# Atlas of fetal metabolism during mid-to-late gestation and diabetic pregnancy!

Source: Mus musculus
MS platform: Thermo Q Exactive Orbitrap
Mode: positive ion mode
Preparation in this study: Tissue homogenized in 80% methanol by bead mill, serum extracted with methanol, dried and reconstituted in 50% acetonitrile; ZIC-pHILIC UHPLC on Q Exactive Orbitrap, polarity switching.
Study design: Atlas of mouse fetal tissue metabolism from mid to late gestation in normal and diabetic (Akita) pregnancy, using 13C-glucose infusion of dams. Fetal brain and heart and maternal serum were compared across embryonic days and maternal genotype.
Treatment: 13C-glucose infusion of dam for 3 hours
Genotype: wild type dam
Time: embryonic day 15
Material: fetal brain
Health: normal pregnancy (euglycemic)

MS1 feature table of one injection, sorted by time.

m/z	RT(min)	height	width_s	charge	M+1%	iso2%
176.127	20.25	4.1e3	32	-	-	-
103.087	20.25	3.8e3	21	-	-	-
177.085	20.25	3.7e3	35	-	-	-
212.071	20.31	1.4e4	46	-	-	-
133.097	20.31	6.1e3	216	-	-	-
172.169	20.31	4.4e3	39	-	-	-
213.064	20.31	4.4e3	28	-	-	-
177.111	20.31	4.2e3	28	-	-	-
155.070	20.31	3.8e3	21	-	-	-
150.026	20.31	3.6e3	21	-	-	-
212.177	20.37	4.5e4	91	-	-	-
102.013	20.37	7.4e3	208	-	-	-
292.907	20.37	5.6e3	70	-	-	-
275.977	20.37	5.0e3	119	-	-	-
189.122	20.37	4.9e3	160	-	-	-
223.979	20.37	4.4e3	21	-	-	-
112.050	20.37	4.3e3	46	-	-	-
168.945	20.43	4.5e4	173	-	-	-
296.916	20.43	4.8e3	81	-	-	-
186.045	20.43	4.8e3	49	-	-	-
128.953	20.49	9.2e4	176	-	-	-
212.012	20.49	4.4e4	46	-	-	-
140.971	20.49	2.7e4	160	-	-	-
257.151	20.49	2.0e4	160	-	-	-
124.041	20.49	7.9e3	98	-	-	-
198.961	20.49	6.9e3	153	-	-	-
274.935	20.49	4.4e3	42	-	-	-
212.057	20.54	3.5e4	24	-	-	-
212.179	20.54	2.7e4	28	-	-	-
142.948	20.54	2.0e4	173	-	-	-
162.070	20.54	1.3e4	222	-	-	-
422.862	20.54	8.8e3	167	-	-	-
213.132	20.54	4.8e3	32	-	-	-
161.049	20.54	4.5e3	147	-	-	-
115.095	20.54	4.5e3	39	-	-	-
298.920	20.54	4.1e3	52	-	-	-
161.091	20.54	4.0e3	77	-	-	-
139.075	20.54	3.9e3	32	-	-	-
212.119	20.60	9.5e3	56	-	-	-
180.963	20.60	6.5e3	146	-	-	-
